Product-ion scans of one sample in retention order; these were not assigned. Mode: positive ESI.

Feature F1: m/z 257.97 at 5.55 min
147.94 32
156.89 32
194.91 30
198.93 66
214.92 42
218.94 59
234.95 100
246.42 32
252.96 69
257.96 76

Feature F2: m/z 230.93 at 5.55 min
101.94 55
146.91 58
182.93 100
190.85 70
191.94 62
192.94 64
194.42 54
200.95 70
209.06 55
215.67 56

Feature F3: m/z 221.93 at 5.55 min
116.93 45
134.94 100
155.46 44
162.94 41
163.96 54
170.96 47
180.95 66
198.96 54
208.61 44
209.95 43

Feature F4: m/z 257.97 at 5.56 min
194.92 33
207.93 37
214.28 35
216.94 42
234.95 100
236.96 38
239.95 32
244.14 35
252.96 99
257.96 40

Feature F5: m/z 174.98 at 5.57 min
120.95 45
130.08 38
138.95 43
139.96 38
142.99 41
154.95 40
155.96 46
156.96 100
162.07 38
174.97 89

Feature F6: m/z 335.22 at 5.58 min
258.90 42
282.40 38
289.90 36
294.92 92
295.93 36
298.67 34
299.92 36
309.90 56
312.94 91
335.22 100

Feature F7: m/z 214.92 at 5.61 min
155.92 48
166.93 48
173.93 55
181.98 55
191.94 100
193.94 52
209.96 49
210.95 50
212.94 65
213.07 49

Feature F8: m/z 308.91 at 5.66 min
172.96 57
221.92 54
232.93 50
261.93 58
268.92 89
272.88 77
280.19 53
290.89 64
293.90 81
309.13 100

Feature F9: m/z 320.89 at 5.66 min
197.41 60
233.93 53
257.45 57
264.40 58
275.89 55
278.92 56
279.93 56
290.90 100
291.90 57
321.20 58

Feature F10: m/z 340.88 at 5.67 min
236.07 52
269.92 45
271.93 50
297.90 50
298.93 54
300.42 57
312.91 51
316.95 54
330.38 100
334.69 50

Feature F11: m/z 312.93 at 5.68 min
124.09 34
258.90 70
258.99 36
263.08 39
276.39 36
276.91 51
284.89 34
291.90 38
294.92 100
312.92 57

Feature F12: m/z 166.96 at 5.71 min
114.48 88
125.99 100
132.49 67
137.48 30
144.00 45
145.49 29
145.99 30
154.49 26
162.01 25
167.16 28

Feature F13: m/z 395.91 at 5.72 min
102.09 52
254.25 83
309.88 54
355.89 92
360.89 66
367.89 62
377.90 87
378.90 63
379.90 54
395.91 100

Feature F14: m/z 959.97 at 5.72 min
107.97 35
291.95 42
713.36 36
785.64 39
814.60 46
864.92 40
866.59 48
878.57 39
959.96 55
959.98 100

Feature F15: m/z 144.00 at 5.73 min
97.00 63
101.51 60
103.96 94
118.07 55
118.12 54
121.97 100
123.97 49
125.99 53
133.98 60
134.98 67

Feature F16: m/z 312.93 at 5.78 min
204.16 44
254.88 43
260.89 50
267.91 43
269.45 43
271.38 42
276.91 93
294.91 100
301.40 45
312.93 46

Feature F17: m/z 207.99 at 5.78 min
142.04 26
164.95 34
166.96 77
170.97 33
175.03 31
183.95 31
184.97 100
185.07 34
192.46 30
192.96 29

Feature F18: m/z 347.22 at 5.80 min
147.08 51
189.01 55
263.90 52
272.25 61
283.36 44
303.15 41
316.89 41
320.98 68
321.38 54
347.21 100

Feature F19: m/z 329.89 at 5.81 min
215.88 43
260.92 55
263.90 58
269.41 48
276.92 44
281.89 100
290.99 47
291.40 42
297.60 42
304.90 47

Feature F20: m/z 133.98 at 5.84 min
101.95 73
106.96 100
111.29 54
116.47 58
116.93 48
117.96 64
124.97 81
125.97 36
133.98 87
134.04 72

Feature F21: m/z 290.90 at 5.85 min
230.93 86
241.89 88
251.92 90
258.94 100
261.43 86
261.91 91
266.91 86
272.95 79
278.45 93
281.44 98

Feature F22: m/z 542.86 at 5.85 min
369.22 56
373.35 58
392.82 55
410.84 69
418.88 100
421.16 57
450.83 57
454.80 55
465.29 60
512.55 62

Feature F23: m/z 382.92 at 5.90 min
275.86 83
319.90 100
332.90 78
333.40 87
337.31 93
337.87 82
342.88 82
346.50 78
348.38 97
359.87 92

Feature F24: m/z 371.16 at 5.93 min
269.87 33
284.07 37
319.91 33
331.88 39
336.88 100
346.53 37
351.66 36
351.87 42
354.89 48
371.17 61

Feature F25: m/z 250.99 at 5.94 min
110.98 35
122.14 22
193.94 26
203.91 22
212.46 21
221.93 21
232.98 22
234.95 100
239.93 21
250.99 32

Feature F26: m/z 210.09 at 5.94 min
138.96 71
156.98 88
160.96 57
166.96 92
175.96 100
176.96 47
178.96 69
184.97 68
194.46 47
205.59 48

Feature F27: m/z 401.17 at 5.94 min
110.98 56
160.96 82
178.95 39
229.83 41
234.44 39
250.93 45
340.87 49
357.87 47
380.85 43
401.17 100

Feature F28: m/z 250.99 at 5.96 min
172.00 17
182.94 18
198.93 33
200.95 25
226.10 17
232.98 25
234.95 100
235.96 18
240.45 19
250.99 52

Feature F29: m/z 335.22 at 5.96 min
259.90 43
272.89 42
276.91 49
276.95 44
278.91 52
284.93 39
294.92 58
298.55 45
324.03 41
335.22 100

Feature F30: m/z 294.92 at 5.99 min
98.81 56
140.92 50
218.90 54
232.93 76
239.90 55
260.91 54
270.42 51
279.44 53
282.42 60
294.91 100

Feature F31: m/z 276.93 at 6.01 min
198.96 23
216.94 46
218.93 26
231.90 17
234.95 100
235.95 24
243.92 18
252.96 43
257.97 31
264.44 19

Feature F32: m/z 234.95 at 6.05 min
125.47 24
184.65 21
191.94 22
200.95 34
209.95 24
214.44 34
214.93 21
216.95 23
221.94 24
234.95 100

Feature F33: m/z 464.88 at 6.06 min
300.40 69
308.03 56
329.89 50
365.52 60
366.19 57
370.94 54
389.85 61
401.16 52
417.82 50
442.18 100

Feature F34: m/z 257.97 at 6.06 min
147.10 44
164.11 46
215.43 45
219.12 48
230.94 60
234.95 100
236.95 67
252.95 91
253.95 45
257.96 91

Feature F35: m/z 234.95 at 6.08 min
112.93 18
182.93 18
191.95 32
193.95 18
196.46 23
200.94 19
203.91 19
212.46 18
225.46 18
234.95 100

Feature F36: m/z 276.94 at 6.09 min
198.93 38
198.97 18
216.94 84
234.95 100
236.98 18
240.90 18
248.95 27
252.96 25
253.94 18
257.97 50

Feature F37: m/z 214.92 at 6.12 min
96.97 54
163.97 50
170.49 51
170.96 85
173.94 58
182.94 51
190.01 52
194.45 72
196.46 74
200.94 100

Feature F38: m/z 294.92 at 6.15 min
158.93 46
177.91 44
185.91 43
215.90 39
245.42 48
251.91 52
252.95 44
269.92 100
272.42 44
272.91 51

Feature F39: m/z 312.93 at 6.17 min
234.91 44
276.91 46
277.90 65
277.91 56
292.46 45
293.90 50
294.92 100
302.40 46
312.93 57
313.20 46

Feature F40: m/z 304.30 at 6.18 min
159.99 59
183.90 72
184.94 54
238.09 57
245.89 62
260.92 99
263.91 86
263.96 57
282.91 60
304.31 100

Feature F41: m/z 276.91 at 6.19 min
121.56 23
134.94 19
198.93 42
198.96 47
213.92 24
216.95 45
234.95 100
252.96 18
257.26 18
257.97 29

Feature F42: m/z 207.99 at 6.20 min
131.02 35
137.10 37
138.98 36
156.98 37
166.47 42
166.96 100
174.98 49
175.12 43
184.97 55
193.97 35

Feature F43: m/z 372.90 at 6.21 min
297.33 56
301.89 46
321.39 51
327.88 55
334.93 46
336.88 46
343.22 49
354.88 100
359.86 57
372.90 74

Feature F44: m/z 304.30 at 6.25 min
143.63 22
235.53 26
237.89 23
242.42 30
256.92 24
257.42 29
261.42 24
263.91 22
278.92 26
304.30 100

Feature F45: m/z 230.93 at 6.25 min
133.97 54
180.97 64
182.93 50
185.90 50
191.95 100
200.95 100
201.45 57
201.93 49
203.45 52
209.95 53

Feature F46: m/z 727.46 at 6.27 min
232.93 33
358.99 33
448.82 53
506.82 45
546.78 38
621.73 39
673.92 41
682.70 40
727.45 100
727.51 41

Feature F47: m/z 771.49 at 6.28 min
445.28 28
472.83 25
621.06 39
672.69 25
680.16 30
686.67 33
695.18 36
712.08 37
771.48 100
771.56 53

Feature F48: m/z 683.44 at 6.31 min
114.09 25
132.64 32
388.86 25
473.36 24
520.75 36
536.80 26
557.75 26
568.45 28
591.94 26
683.44 100

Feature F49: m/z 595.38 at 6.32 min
157.09 23
171.07 32
429.51 23
500.79 22
540.79 23
542.26 21
549.30 19
559.80 25
592.74 20
595.38 100

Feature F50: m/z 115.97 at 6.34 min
115.96 100

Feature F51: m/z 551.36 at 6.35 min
183.55 37
299.25 38
311.41 41
368.88 50
379.17 39
453.84 44
484.76 44
507.89 38
551.36 100
551.49 39

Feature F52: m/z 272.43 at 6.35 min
158.93 33
216.94 40
217.44 41
221.92 35
234.95 100
242.41 33
242.91 36
252.97 40
260.91 36
262.91 36

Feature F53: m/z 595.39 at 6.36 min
126.97 15
156.07 15
162.01 16
468.81 17
473.26 16
495.81 15
517.35 15
520.30 19
546.79 19
595.38 100

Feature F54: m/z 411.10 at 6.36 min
287.90 26
315.84 26
320.39 33
323.40 29
342.37 32
349.19 30
355.86 29
358.85 26
386.37 32
411.10 100

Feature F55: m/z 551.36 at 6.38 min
166.09 41
224.05 41
312.25 36
346.85 37
358.90 42
366.53 42
476.78 40
478.46 36
537.50 37
551.37 100

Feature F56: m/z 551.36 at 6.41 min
201.83 29
262.92 25
410.67 18
438.08 28
442.49 24
455.80 21
489.79 18
502.81 18
532.29 26
551.35 100

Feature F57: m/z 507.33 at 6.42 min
171.06 62
366.90 60
425.51 54
429.99 77
436.34 56
442.83 83
471.31 57
484.00 61
504.32 100
507.33 92

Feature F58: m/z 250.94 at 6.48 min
148.37 38
165.93 41
180.95 41
191.94 67
205.95 44
210.68 40
212.92 41
214.93 42
216.94 100
234.95 71

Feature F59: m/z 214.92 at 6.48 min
144.00 57
165.99 53
173.94 100
176.98 52
179.99 52
181.05 62
183.45 60
191.94 58
193.94 60
201.95 55

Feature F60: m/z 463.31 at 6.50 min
107.98 15
328.86 20
374.86 17
397.85 15
398.00 19
410.84 16
417.16 16
420.85 17
425.85 18
463.30 100

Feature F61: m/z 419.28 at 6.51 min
299.83 40
330.38 48
330.88 43
342.54 38
359.89 42
369.38 39
369.90 37
397.86 41
419.18 48
419.27 100

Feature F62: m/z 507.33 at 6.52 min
148.80 7
175.15 6
243.12 10
381.19 7
399.82 6
419.87 7
424.33 6
452.81 6
460.12 6
507.33 100

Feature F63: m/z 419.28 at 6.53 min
194.06 20
295.23 18
302.88 19
357.95 20
359.51 25
373.83 22
391.17 23
398.84 36
419.18 22
419.27 100

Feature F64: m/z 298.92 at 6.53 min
209.07 29
214.92 100
214.94 30
230.93 43
232.93 74
240.95 29
250.94 63
258.92 31
276.91 29
282.19 29

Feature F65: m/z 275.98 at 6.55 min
134.94 37
183.92 26
198.93 43
212.92 27
216.94 44
234.95 100
252.97 64
257.97 37
261.93 35
269.92 29

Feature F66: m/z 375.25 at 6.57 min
245.94 17
291.92 17
295.20 17
296.88 18
316.91 21
321.86 17
328.90 18
336.22 19
344.39 19
375.25 100

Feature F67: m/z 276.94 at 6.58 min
180.95 37
207.91 26
216.94 34
234.95 100
235.91 25
251.93 25
252.96 45
257.97 34
260.56 30
261.92 29

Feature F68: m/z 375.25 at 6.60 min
289.78 12
300.90 14
310.97 12
319.37 14
325.88 17
331.89 15
336.88 15
354.89 24
360.97 12
375.25 100

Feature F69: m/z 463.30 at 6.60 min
302.90 28
310.12 28
320.55 29
368.86 30
385.15 35
399.83 26
400.87 26
430.85 29
446.86 27
463.30 100

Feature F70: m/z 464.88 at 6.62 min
211.07 35
240.98 30
249.44 38
284.86 32
359.87 34
382.89 30
404.37 36
423.32 35
442.20 30
463.30 100

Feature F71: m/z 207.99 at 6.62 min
126.95 53
157.94 59
166.95 66
174.99 62
180.10 56
184.97 100
187.47 64
189.10 55
193.97 68
195.09 56

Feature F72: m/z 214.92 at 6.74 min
107.93 56
109.47 56
170.94 59
176.94 66
182.90 59
191.94 66
193.95 61
194.45 100
199.93 65
210.75 56

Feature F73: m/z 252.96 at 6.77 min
191.56 37
199.42 39
211.07 39
216.94 81
226.94 33
230.93 60
231.03 35
234.95 100
250.93 47
252.95 49

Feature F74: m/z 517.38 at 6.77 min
351.88 28
359.80 29
362.22 27
368.14 35
410.66 28
419.32 28
458.48 36
472.81 29
484.14 28
517.37 100

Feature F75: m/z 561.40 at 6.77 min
227.42 42
251.96 50
283.90 43
378.36 50
416.81 44
461.46 54
495.84 57
512.80 46
516.93 44
561.41 100

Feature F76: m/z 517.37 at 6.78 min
232.93 64
247.09 71
359.32 54
422.78 56
426.22 51
429.37 58
431.67 51
470.84 54
491.38 71
517.37 100

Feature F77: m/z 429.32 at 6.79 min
123.47 34
211.06 33
229.08 52
247.09 48
295.18 34
344.46 45
394.53 36
395.17 33
396.94 35
429.31 100

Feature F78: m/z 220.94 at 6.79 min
96.46 58
118.32 56
152.95 100
170.97 44
173.14 53
174.98 47
196.50 48
197.97 47
199.93 54
200.93 54

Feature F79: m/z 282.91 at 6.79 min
179.06 49
198.92 42
218.90 41
252.81 46
260.39 44
260.92 53
261.93 41
263.91 41
269.92 100
270.92 77

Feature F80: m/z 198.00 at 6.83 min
116.97 24
126.94 24
138.96 62
140.95 23
154.63 24
156.96 78
163.97 24
174.48 26
174.97 100
179.99 29

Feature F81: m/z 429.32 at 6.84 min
242.90 24
243.91 22
291.89 22
318.90 21
337.88 22
357.86 23
362.88 23
386.33 21
407.85 21
429.32 100

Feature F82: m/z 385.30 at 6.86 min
158.93 34
297.17 31
306.86 31
347.90 31
352.87 42
354.19 30
364.91 61
366.87 33
382.91 34
385.29 100

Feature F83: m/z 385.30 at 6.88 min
316.89 28
329.88 27
330.36 25
336.07 28
337.89 25
338.90 25
339.94 30
359.88 27
368.89 26
385.29 100

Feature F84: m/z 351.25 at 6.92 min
267.86 52
272.89 54
273.92 57
275.87 61
287.19 46
294.99 49
304.36 47
329.90 47
330.38 48
351.25 100

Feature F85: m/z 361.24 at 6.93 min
255.86 39
290.90 40
294.87 36
300.87 38
311.42 38
319.89 40
331.88 74
341.87 45
343.03 46
361.24 100

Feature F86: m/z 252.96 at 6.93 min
157.92 32
158.93 37
172.41 28
198.92 38
214.92 36
216.94 100
224.00 28
230.93 32
234.95 37
235.95 34

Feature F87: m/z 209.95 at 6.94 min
125.99 84
127.97 53
142.99 57
157.95 59
166.97 58
172.97 68
175.95 65
186.96 100
193.97 57
196.47 57

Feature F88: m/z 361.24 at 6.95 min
262.92 12
303.37 11
309.40 12
319.85 11
338.90 11
339.39 11
344.25 11
350.09 12
356.63 11
361.24 100

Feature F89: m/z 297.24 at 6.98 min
176.94 100
214.92 91
230.93 69
248.94 58
249.09 58
252.44 58
258.92 57
275.45 68
276.94 80
297.24 74

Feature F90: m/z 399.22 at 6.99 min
159.01 29
169.99 20
313.18 32
314.18 18
315.07 19
344.80 17
350.85 18
362.95 17
366.90 20
399.22 100

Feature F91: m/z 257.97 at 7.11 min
198.92 100
200.94 61
214.92 61
216.93 79
216.95 57
217.94 94
227.92 58
234.95 70
252.95 70
257.96 86

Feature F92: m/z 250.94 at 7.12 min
113.54 37
168.84 37
191.94 58
199.93 49
200.94 42
214.65 40
216.94 43
216.95 45
234.96 100
239.94 51

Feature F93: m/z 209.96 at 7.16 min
125.99 100
157.95 64
161.96 60
175.95 69
176.46 59
184.96 74
185.06 70
194.91 77
196.13 69
196.46 63

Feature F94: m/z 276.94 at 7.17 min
127.11 27
127.75 28
194.94 28
198.93 55
214.92 27
216.94 41
234.95 100
248.94 41
268.91 29
275.12 27

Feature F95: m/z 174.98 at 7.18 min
107.00 30
125.00 35
130.96 35
142.90 28
153.96 34
156.96 78
161.99 36
162.58 30
170.96 27
174.97 100

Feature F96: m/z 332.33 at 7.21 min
209.95 70
269.93 70
285.43 100
289.90 79
292.40 91
297.90 80
300.88 84
306.56 81
310.93 91
316.90 73

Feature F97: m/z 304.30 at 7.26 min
227.88 68
233.44 59
237.89 50
253.93 59
261.91 50
266.91 51
280.40 50
281.92 67
294.52 64
304.30 100

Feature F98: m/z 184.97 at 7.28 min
101.95 57
131.33 54
142.99 57
148.94 54
153.95 55
161.00 53
167.14 55
172.97 55
182.98 56
184.96 100

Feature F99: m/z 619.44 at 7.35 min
350.90 26
351.89 29
489.38 31
525.09 29
544.22 35
546.80 29
559.29 40
562.47 31
590.57 32
619.44 100

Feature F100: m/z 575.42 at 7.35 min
161.11 42
292.89 45
303.83 50
444.11 44
454.83 41
488.77 52
530.87 43
538.14 49
575.38 56
575.42 100

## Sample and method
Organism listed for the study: Montastraea annularis
MS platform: maXis
Study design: Microbial isolates associated with the coral Montastraea annularis were profiled by mass spectrometry for molecular networking. The runs include isolate extracts, a media blank and a solvent blank.
Method: maXis
Data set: M annularis microbial community isolates
Keywords: proteomics
